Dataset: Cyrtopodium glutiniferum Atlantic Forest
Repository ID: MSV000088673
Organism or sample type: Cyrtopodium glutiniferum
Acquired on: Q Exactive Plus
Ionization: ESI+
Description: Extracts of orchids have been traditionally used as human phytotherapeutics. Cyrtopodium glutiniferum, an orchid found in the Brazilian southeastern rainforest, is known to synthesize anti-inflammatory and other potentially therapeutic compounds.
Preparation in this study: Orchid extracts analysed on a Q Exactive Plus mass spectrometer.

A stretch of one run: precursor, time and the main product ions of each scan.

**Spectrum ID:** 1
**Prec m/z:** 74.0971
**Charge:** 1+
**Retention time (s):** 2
74.097  999,
58.030  30,
57.054  9,
57.046  6,
57.034  31,
56.050  131

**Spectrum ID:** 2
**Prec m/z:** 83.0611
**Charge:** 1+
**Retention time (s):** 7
83.061  999,
67.055  7,
56.050  173,
55.055  103,
55.019  6,
53.003  21

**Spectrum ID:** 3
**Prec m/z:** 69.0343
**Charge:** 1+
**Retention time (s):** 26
69.034  999,
53.003  145

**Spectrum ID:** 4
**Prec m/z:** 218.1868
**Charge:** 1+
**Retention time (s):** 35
213.970  143,
208.964  76,
195.959  95,
190.954  999,
172.943  400,
154.932  44,
136.921  13,
120.981  12,
102.971  12,
84.960  29,
56.966  187

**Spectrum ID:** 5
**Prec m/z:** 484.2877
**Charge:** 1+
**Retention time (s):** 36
456.829  557,
446.843  866,
438.816  532,
428.832  646,
418.847  424,
404.864  311,
400.838  449,
388.890  676,
386.854  464,
370.878  656,
350.870  239,
348.875  537,
332.897  386,
330.865  369,
320.880  230,
292.917  676,
274.907  845,
250.940  999,
232.929  759,
222.944  190,
176.938  254,
84.960  507

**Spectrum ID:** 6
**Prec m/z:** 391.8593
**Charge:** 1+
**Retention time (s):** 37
386.854  538,
372.067  999,
358.869  137,
348.875  381,
330.865  265,
323.014  145,
321.050  668,
320.879  281,
312.045  291,
302.871  124,
292.916  288,
274.907  255,
249.029  142,
240.022  138,
225.018  262,
219.018  324,
210.013  340,
204.013  115,
198.013  111,
189.007  118,
177.008  220,
72.082  139

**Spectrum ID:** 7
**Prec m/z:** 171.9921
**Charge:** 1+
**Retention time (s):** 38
150.025  183,
149.013  45,
143.997  38,
138.992  172,
134.997  28,
132.015  381,
131.020  30,
126.056  46,
122.030  49,
120.981  639,
116.944  20,
104.020  144,
102.971  431,
101.080  122,
100.076  116,
84.961  999,
84.081  44,
72.082  45,
71.953  150,
70.066  42,
69.102  19,
56.966  42

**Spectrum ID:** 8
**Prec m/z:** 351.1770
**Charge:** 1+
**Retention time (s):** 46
351.180  519,
334.166  106,
334.117  138,
333.167  490,
315.156  153,
297.145  204,
268.138  160,
267.135  882,
194.082  64,
164.107  105,
130.087  107,
128.071  272,
126.092  432,
112.076  364,
110.061  142,
98.061  70,
96.045  99,
86.097  66,
85.029  69,
84.082  999,
81.034  138,
70.066  318

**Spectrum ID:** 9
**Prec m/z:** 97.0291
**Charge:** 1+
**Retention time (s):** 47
97.029  999,
81.034  12,
80.050  13,
71.014  50,
70.066  317,
70.038  5,
70.029  11,
69.034  165,
68.050  10,
56.966  22,
56.050  15,
55.055  7,
55.019  18,
53.003  29

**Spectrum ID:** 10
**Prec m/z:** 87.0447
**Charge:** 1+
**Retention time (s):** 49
87.045  781,
71.050  130,
70.066  999,
70.038  46,
60.082  22,
60.045  17,
53.040  27,
53.003  42

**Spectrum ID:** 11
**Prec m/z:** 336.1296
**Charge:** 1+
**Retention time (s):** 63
336.128  597,
319.120  183,
318.120  999,
301.140  125,
300.108  120,
276.109  123,
253.119  208,
180.066  126,
174.113  492,
174.077  189,
154.087  263,
150.055  108,
138.055  111,
128.107  215,
128.071  125,
114.056  192,
110.097  117,
97.029  291,
85.029  139,
84.081  143,
72.082  180,
70.066  239

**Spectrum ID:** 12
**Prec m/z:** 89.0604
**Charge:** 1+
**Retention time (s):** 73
89.061  248,
73.049  18,
73.029  47,
72.082  715,
72.053  95,
72.045  579,
71.050  999,
60.045  193,
55.055  19,
53.003  178,
50.975  14

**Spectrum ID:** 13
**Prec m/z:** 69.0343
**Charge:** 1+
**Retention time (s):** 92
69.034  999,
54.006  9,
53.003  147

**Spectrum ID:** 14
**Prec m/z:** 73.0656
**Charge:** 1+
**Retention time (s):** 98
73.066  449,
57.034  224,
56.050  999,
55.055  592,
55.019  15,
53.039  31,
53.003  40

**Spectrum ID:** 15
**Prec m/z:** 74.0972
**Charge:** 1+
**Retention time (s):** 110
74.097  999,
58.066  83,
58.030  28,
57.054  27,
57.034  105,
56.050  419

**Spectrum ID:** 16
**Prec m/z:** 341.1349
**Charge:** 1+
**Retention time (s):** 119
324.141  361,
235.093  621,
205.118  693,
187.108  586,
170.129  247,
163.061  893,
154.087  239,
148.061  257,
145.050  487,
143.032  171,
141.103  363,
137.060  999,
128.071  311,
127.040  375,
121.065  434,
107.050  645,
85.029  933,
84.082  245,
84.045  173,
82.066  181,
70.066  464,
60.045  256

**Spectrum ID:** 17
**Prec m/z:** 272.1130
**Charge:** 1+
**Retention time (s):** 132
272.112  927,
254.103  841,
236.092  335,
212.092  981,
195.066  234,
194.082  588,
182.082  186,
177.055  999,
176.071  404,
166.086  334,
149.060  410,
148.076  407,
138.092  213,
128.071  177,
126.092  306,
121.065  197,
112.076  253,
110.060  247,
107.050  248,
86.061  802,
84.082  523,
70.066  600

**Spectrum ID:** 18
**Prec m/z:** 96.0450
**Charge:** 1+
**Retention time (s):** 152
96.045  999,
71.014  11,
69.034  74,
68.050  33,
53.003  14

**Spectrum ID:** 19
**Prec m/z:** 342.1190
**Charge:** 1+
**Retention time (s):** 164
342.115  577,
325.112  130,
227.111  129,
226.108  756,
219.077  632,
191.082  262,
184.097  271,
182.082  410,
176.071  187,
166.087  216,
165.079  201,
163.061  999,
154.086  166,
148.076  240,
145.050  394,
138.092  185,
127.039  409,
121.065  152,
97.029  155,
85.029  970,
70.066  622,
69.034  146

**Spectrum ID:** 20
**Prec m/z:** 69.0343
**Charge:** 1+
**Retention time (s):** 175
69.034  999,
54.007  8,
53.003  160

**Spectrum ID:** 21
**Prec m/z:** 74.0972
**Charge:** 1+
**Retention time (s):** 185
74.097  999,
58.066  35,
58.030  30,
57.054  19,
57.034  68,
56.050  281

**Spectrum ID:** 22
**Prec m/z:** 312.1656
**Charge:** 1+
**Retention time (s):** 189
295.130  30,
206.102  11,
181.092  111,
180.089  999,
133.086  106,
110.036  10,
107.050  38,
97.029  11,
85.029  35,
75.045  27,
70.066  28,
59.050  73

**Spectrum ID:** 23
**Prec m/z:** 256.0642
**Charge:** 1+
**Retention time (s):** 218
256.063  585,
240.051  225,
238.109  178,
210.059  520,
195.035  150,
194.045  288,
183.048  210,
178.033  843,
169.033  196,
152.035  162,
150.037  258,
142.050  794,
138.068  275,
124.076  236,
123.045  386,
117.996  999,
109.029  177,
108.045  149,
107.050  186,
95.050  148,
84.082  211,
71.991  253

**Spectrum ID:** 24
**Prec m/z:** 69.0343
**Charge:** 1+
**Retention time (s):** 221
69.034  999,
64.015  6,
53.003  178

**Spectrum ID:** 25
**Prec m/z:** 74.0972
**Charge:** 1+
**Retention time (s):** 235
74.097  999,
58.066  24,
58.030  34,
57.054  20,
57.034  71,
56.050  238

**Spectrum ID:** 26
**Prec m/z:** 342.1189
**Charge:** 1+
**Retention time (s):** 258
342.116  550,
324.145  343,
227.111  169,
226.108  979,
212.092  146,
208.097  117,
184.097  508,
182.082  450,
181.050  336,
166.087  197,
165.079  236,
163.061  750,
154.087  280,
145.061  171,
145.050  385,
141.019  124,
138.092  358,
127.040  304,
121.065  999,
85.029  737,
70.066  571,
69.034  202

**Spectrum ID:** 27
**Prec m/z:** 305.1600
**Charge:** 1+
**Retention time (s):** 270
219.175  330,
209.117  108,
200.092  107,
167.107  280,
158.084  108,
144.081  251,
143.107  995,
141.049  221,
136.076  216,
135.092  119,
125.097  999,
108.053  108,
107.086  598,
107.050  416,
97.102  154,
97.029  146,
95.050  260,
85.065  162,
85.029  415,
81.034  110,
71.050  292,
69.034  185

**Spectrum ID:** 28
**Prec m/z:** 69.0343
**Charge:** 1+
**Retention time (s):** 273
69.034  999,
54.007  7,
53.003  170

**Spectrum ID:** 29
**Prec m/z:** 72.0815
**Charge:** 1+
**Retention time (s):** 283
72.082  999,
58.062  10,
57.058  243,
56.058  37,
56.050  45,
55.055  455,
53.040  16,
53.003  11

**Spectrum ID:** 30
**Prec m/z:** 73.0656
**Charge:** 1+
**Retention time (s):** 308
73.066  359,
67.792  11,
57.034  230,
56.050  999,
55.078  10,
55.055  100

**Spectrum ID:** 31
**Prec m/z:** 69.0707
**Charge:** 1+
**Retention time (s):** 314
69.071  158,
67.055  30,
54.007  50,
53.998  48,
53.003  999

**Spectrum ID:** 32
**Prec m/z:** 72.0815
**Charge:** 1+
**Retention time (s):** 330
72.082  515,
58.042  23,
57.058  98,
56.050  18,
55.055  999,
53.040  49,
53.003  34

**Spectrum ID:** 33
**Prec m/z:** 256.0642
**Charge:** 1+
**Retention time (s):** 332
256.063  682,
239.151  331,
238.108  629,
210.059  676,
183.048  331,
178.033  927,
169.032  258,
166.087  219,
150.038  253,
138.068  388,
137.060  282,
133.086  270,
127.040  306,
123.045  501,
117.996  999,
116.071  214,
109.029  256,
107.049  212,
89.060  267,
81.034  532,
71.991  208,
70.066  259

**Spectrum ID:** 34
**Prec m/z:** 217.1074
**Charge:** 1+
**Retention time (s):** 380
200.131  425,
200.071  953,
199.111  644,
190.087  756,
176.071  678,
173.082  504,
172.076  611,
171.117  998,
157.102  862,
155.071  677,
143.085  647,
133.102  547,
129.056  426,
113.035  999,
111.045  481,
105.071  458,
95.050  539,
93.071  517,
91.055  445,
86.097  499,
81.034  604,
70.066  429

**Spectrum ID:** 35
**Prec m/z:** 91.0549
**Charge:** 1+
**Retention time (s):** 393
91.055  999,
65.039  102,
61.029  5

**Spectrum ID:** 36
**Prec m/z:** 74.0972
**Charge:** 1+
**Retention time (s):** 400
74.097  999,
58.066  18,
58.030  43,
57.054  16,
57.034  63,
56.050  237

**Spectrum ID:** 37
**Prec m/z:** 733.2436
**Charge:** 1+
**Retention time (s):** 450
528.159  20,
527.160  68,
510.150  51,
509.150  219,
467.137  19,
410.115  92,
409.112  519,
365.107  35,
364.110  30,
363.106  101,
348.128  159,
347.125  999,
247.059  18,
237.113  19,
220.106  218,
219.102  320,
203.053  31,
190.095  33,
189.091  55,
86.097  18,
85.029  31,
70.066  38

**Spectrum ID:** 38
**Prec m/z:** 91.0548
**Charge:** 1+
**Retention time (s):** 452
91.055  999,
66.043  7,
65.039  106

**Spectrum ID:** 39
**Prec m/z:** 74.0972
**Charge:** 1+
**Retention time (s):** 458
74.097  999,
58.066  8,
58.030  25,
57.054  16,
57.046  7,
57.034  45,
56.050  212

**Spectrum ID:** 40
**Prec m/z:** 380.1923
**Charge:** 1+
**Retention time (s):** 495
277.092  138,
250.130  114,
219.122  105,
201.112  145,
183.139  601,
173.118  707,
165.128  999,
155.107  97,
147.116  84,
133.050  90,
115.040  207,
113.060  92,
109.102  287,
107.050  470,
97.029  343,
95.086  105,
93.070  152,
86.097  112,
71.050  313,
69.071  121,
67.055  255,
60.045  103

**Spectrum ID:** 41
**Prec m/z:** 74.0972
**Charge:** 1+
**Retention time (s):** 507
74.097  999,
58.066  14,
58.030  18,
57.054  7,
57.034  43,
56.050  190

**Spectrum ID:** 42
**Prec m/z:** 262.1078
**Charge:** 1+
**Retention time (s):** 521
262.107  999,
245.128  74,
244.096  109,
219.102  68,
217.105  148,
216.103  952,
187.076  259,
186.092  137,
173.060  65,
159.081  379,
144.057  173,
131.086  320,
129.070  167,
111.044  175,
107.050  71,
105.071  75,
95.086  75,
87.045  149,
86.061  214,
85.029  73,
70.066  304,
69.034  78

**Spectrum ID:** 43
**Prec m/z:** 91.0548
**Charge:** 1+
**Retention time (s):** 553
91.055  999,
66.043  8,
65.039  104

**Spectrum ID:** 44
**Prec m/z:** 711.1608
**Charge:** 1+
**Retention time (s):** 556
488.096  239,
487.093  999,
443.103  74,
425.093  180,
381.105  68,
311.138  72,
299.044  100,
281.034  167,
257.033  108,
255.055  336,
239.023  418,
238.047  74,
237.044  454,
221.012  155,
219.034  100,
209.049  351,
191.039  186,
134.997  137,
116.986  79,
107.050  74,
84.960  76,
56.966  135

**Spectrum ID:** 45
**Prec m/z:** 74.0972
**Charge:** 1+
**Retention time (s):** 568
74.097  999,
58.066  10,
58.030  25,
57.054  15,
57.034  42,
56.050  198

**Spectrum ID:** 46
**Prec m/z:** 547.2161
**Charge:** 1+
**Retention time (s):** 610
529.263  134,
385.221  346,
307.116  394,
293.102  485,
246.174  59,
236.136  72,
232.073  87,
218.055  241,
205.048  999,
137.060  74,
107.049  60,
95.945  51,
72.081  85,
70.066  408,
53.003  48

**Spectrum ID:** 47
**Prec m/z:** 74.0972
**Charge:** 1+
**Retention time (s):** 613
74.097  999,
58.066  13,
58.030  17,
57.054  6,
57.034  38,
56.050  169

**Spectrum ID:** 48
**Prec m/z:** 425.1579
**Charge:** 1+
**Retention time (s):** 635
408.237  999,
292.006  487,
223.964  436,
133.946  411,
129.102  444,
107.050  930,
93.071  508,
86.097  684,
84.081  639,
70.066  605,
50.024  319

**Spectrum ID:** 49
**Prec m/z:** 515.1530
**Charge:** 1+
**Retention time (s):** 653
515.147  999,
471.223  40,
265.707  27,
263.800  30,
127.039  50,
107.050  51,
86.097  70,
84.081  32

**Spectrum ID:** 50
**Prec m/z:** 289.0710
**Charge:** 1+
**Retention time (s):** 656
289.070  999,
274.047  80,
271.170  45,
271.061  112,
235.133  35,
217.123  44,
161.097  46,
159.080  42,
147.081  38,
127.039  51,
121.065  48,
119.086  50,
107.086  47,
105.070  82,
99.045  43,
97.029  35,
95.086  31,
93.070  90,
91.055  101,
81.071  133,
71.050  32,
67.055  44

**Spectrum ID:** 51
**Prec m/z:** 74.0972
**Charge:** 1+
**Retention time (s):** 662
74.097  999,
58.030  22,
57.054  7,
57.046  11,
57.034  43,
56.050  164

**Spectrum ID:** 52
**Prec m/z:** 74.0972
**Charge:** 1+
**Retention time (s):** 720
74.097  999,
58.066  13,
58.030  19,
57.054  6,
57.046  11,
57.034  30,
56.050  153

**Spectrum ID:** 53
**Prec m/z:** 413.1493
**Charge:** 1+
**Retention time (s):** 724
413.151  374,
308.112  245,
307.109  999,
306.137  17,
262.106  144,
261.103  615,
188.071  28,
157.077  18,
146.061  35,
144.081  14,
142.066  22,
108.053  47,
107.050  494

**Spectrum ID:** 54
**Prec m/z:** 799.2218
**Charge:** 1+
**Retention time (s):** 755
799.223  999,
693.183  8,
532.128  22,
531.126  69,
513.112  11,
263.032  20,
237.027  13,
219.019  7,
108.053  6,
107.050  141

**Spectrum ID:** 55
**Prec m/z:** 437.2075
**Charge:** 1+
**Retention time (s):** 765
437.208  999,
420.238  52,
393.142  31,
376.245  21,
367.209  25,
349.201  19,
333.205  51,
332.169  86,
331.166  396,
275.128  19,
272.150  18,
271.145  80,
270.138  18,
257.129  42,
211.097  52,
197.108  46,
194.082  92,
164.071  34,
151.076  41,
137.060  27,
108.053  32,
107.050  469

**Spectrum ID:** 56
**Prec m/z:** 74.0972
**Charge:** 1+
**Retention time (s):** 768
74.097  999,
58.066  6,
58.030  25,
57.054  7,
57.034  30,
56.050  151

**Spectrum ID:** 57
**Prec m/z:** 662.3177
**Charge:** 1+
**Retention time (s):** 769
511.742  35,
420.174  107,
419.172  459,
401.161  53,
210.085  30,
209.081  159,
204.882  31,
191.071  999,
181.050  305,
177.055  31,
173.060  40,
167.071  155,
163.075  128,
149.060  39,
148.052  35,
137.060  175,
131.050  119,
130.087  29,
114.854  32,
109.068  32,
107.049  44,
103.055  30

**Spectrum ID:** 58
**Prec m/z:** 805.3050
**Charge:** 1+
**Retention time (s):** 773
805.306  999,
718.898  14,
588.505  14,
520.742  13,
425.159  77,
412.145  13,
397.165  68,
384.155  15,
205.048  86,
181.050  17,
176.041  26,
175.037  530,
167.071  13,
160.045  14,
159.042  210,
137.060  27,
107.050  11,
85.946  10

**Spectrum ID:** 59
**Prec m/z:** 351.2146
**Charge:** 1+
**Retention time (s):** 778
351.213  999,
333.204  31,
320.105  31,
319.097  40,
302.091  30,
301.086  52,
273.091  37,
242.094  32,
189.055  24,
181.066  30,
147.118  22,
121.102  27,
111.044  20,
109.065  25,
108.046  19,
107.050  25,
93.071  29,
81.070  23,
67.055  22

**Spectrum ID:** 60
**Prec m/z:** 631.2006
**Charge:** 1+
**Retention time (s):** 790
631.197  814,
531.281  113,
495.145  26,
389.160  96,
371.146  22,
369.226  146,
339.122  28,
329.139  59,
303.070  20,
271.079  85,
248.060  35,
247.058  392,
209.081  30,
181.050  26,
167.071  21,
159.042  105,
153.055  20,
138.063  90,
137.060  999,
112.112  27,
107.050  22,
70.066  54
